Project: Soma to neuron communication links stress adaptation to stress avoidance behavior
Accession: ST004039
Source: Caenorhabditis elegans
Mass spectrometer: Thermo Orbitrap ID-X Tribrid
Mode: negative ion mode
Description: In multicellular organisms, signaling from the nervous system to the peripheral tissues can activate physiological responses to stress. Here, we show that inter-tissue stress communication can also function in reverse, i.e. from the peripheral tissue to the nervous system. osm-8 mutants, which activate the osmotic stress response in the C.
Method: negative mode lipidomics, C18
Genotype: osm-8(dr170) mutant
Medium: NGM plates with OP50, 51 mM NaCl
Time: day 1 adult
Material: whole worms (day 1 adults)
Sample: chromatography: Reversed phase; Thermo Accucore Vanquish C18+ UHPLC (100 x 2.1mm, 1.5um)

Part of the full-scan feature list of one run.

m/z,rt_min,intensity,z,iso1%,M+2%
325.311,15.45,6.1e4,-,-,-
295.119,15.45,5.9e4,-,-,-
811.521,15.45,5.0e4,-,-,-
258.143,15.45,4.9e4,-,-,-
565.286,15.45,4.7e4,-,-,-
491.213,15.45,4.6e4,-,-,-
416.237,15.45,4.6e4,-,-,-
483.332,15.45,4.3e4,-,-,-
302.132,15.45,3.9e4,-,-,-
814.596,15.48,8.4e4,-,-,-
719.314,15.48,7.1e4,1,54,-
577.323,15.48,6.5e4,-,-,-
605.318,15.48,5.5e4,-,-,-
460.263,15.48,4.5e4,-,-,-
257.240,15.48,4.2e4,-,-,-
499.291,15.48,3.9e4,-,-,-
830.590,15.50,1.2e5,-,-,-
371.134,15.50,5.3e4,-,-,-
415.306,15.50,3.8e4,-,-,-
865.635,15.53,1.8e5,1,63,-
555.535,15.53,1.6e5,-,-,-
838.617,15.53,1.6e5,-,-,-
944.664,15.53,1.5e5,-,-,-
834.562,15.53,8.9e4,-,-,-
494.224,15.53,4.1e4,-,-,-
327.108,15.53,4.0e4,-,-,-
589.359,15.53,3.8e4,-,-,-
771.635,15.56,2.1e5,1,53,-
770.531,15.56,8.3e4,-,-,-
270.252,15.56,4.5e4,-,-,-
754.574,15.58,2.3e5,1,55,-
663.520,15.61,2.5e5,1,49,-
764.559,15.61,1.5e5,1,49,-
523.509,15.61,1.4e5,-,-,-
954.640,15.61,1.0e5,1,52,-
818.627,15.63,1.1e5,-,-,-
827.588,15.63,8.3e4,-,-,-
848.628,15.63,6.1e4,-,-,-
928.624,15.63,6.1e4,-,-,-
766.575,15.66,2.5e5,1,51,-
